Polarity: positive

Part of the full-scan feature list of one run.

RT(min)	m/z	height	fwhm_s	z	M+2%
0.10	112.961	1.0e1	5	-	-
0.11	115.967	1.1e1	5	-	-
0.12	142.960	1.5e1	2	-	-
0.13	117.936	1.7e1	5	-	-
0.13	107.950	1.1e1	6	-	-
0.17	186.961	2.3e1	8	-	-
0.20	186.957	2.3e1	6	-	-
0.22	114.967	1.3e1	11	-	-
0.23	112.956	1.6e1	6	-	-
0.24	145.932	2.4e1	3	-	-
0.27	258.883	1.4e1	6	-	-
0.30	145.928	1.9e1	3	-	-
0.30	135.948	1.3e1	2	-	-
0.30	142.964	1.5e1	10	-	-
0.33	118.946	1.4e1	6	-	-
0.34	114.976	1.5e1	3	-	-
0.36	281.052	1.1e1	6	-	-
0.36	112.957	1.2e1	5	-	-
0.37	143.961	2.2e1	21	-	-
0.40	117.935	2.1e1	21	-	-
0.42	115.966	1.0e1	4	-	-
0.44	159.963	9.8e0	7	-	-
0.46	118.945	1.8e1	4	-	-
0.46	135.948	1.3e1	6	-	-
0.47	143.960	2.5e1	6	-	-
0.48	182.969	1.1e1	5	-	-
0.48	107.953	1.1e1	16	-	-
0.52	258.888	1.4e1	9	-	-
0.52	114.972	1.2e1	4	-	-
0.53	112.961	1.1e1	7	-	-
0.54	145.932	2.8e1	15	-	-
0.54	142.966	1.6e1	3	-	-
0.55	128.951	4.6e1	19	-	-
0.56	186.961	2.7e1	17	-	-
0.56	135.948	1.2e1	3	-	-
0.59	118.944	1.4e1	8	-	-
0.60	145.957	1.2e1	5	-	-
0.61	143.959	1.8e1	7	-	-
0.66	117.939	2.8e1	10	-	-
0.68	146.167	4.6e1	3	-	-
0.70	263.935	4.2e1	5	-	-
0.70	133.001	3.3e1	3	-	-
0.70	297.947	2.9e1	3	-	-
0.70	681.826	2.6e1	2	-	-
0.70	704.792	2.2e1	2	-	-
0.70	369.866	2.0e1	4	-	-
0.70	354.934	1.7e1	3	-	-
0.70	203.921	1.5e1	4	-	-
0.71	300.902	5.5e1	3	-	-
0.71	441.880	5.3e1	3	-	-
0.71	215.916	4.7e1	4	-	-
0.71	701.790	4.1e1	3	-	-
0.71	700.796	3.8e1	3	-	-
0.71	442.874	3.6e1	4	-	-
0.71	265.933	3.1e1	3	-	-
0.71	117.947	3.0e1	3	-	-
0.71	871.809	2.5e1	3	-	-
0.71	130.019	2.5e1	3	-	-
0.71	726.876	2.2e1	3	-	-
0.71	901.773	2.1e1	3	-	-
0.71	153.036	2.0e1	4	-	-
0.71	840.850	1.6e1	3	-	-
0.71	218.983	1.6e1	3	-	-
0.71	110.679	1.5e1	2	-	-
0.71	102.024	1.2e1	4	-	-
0.72	452.902	5.3e1	4	-	-
0.72	123.041	4.4e1	4	-	-
0.72	754.858	3.9e1	3	-	-
0.72	105.004	3.8e1	4	-	-
0.72	256.940	3.7e1	4	-	-
0.72	222.909	3.5e1	3	-	-
0.72	115.990	2.9e1	4	-	-
0.72	680.828	2.7e1	4	-	-
0.72	152.039	2.7e1	4	-	-
0.72	105.965	1.5e1	3	-	-
0.72	513.814	1.2e1	3	-	-
0.73	301.901	4.3e1	3	-	-
0.73	100.026	4.3e1	5	-	-
0.73	330.848	2.5e1	2	-	-
0.74	149.954	3.0e1	4	-	-
0.74	424.888	1.5e1	3	-	-
0.79	997.529	5.5e1	2	-	-
0.79	1090.488	4.8e1	3	-	-
0.79	957.535	4.4e1	3	-	-
0.79	1159.459	5.4e1	3	-	-
0.79	1157.459	5.3e1	3	-	-
0.79	866.598	4.9e1	3	-	-
0.79	1256.395	4.5e1	3	-	-
0.79	1364.347	4.2e1	2	-	-
0.83	312.820	3.4e1	3	-	-
0.85	120.065	3.3e1	4	-	-
0.85	134.051	4.4e1	3	-	-
0.85	560.185	1.5e1	4	-	-
0.87	118.087	4.5e1	3	-	-
0.87	252.976	3.3e1	3	-	-
0.89	203.055	4.6e1	4	-	-
0.90	197.009	5.5e1	2	-	-
0.90	249.037	5.5e1	3	-	-
0.92	265.016	5.5e1	5	-	-
0.94	955.235	2.0e1	4	-	-
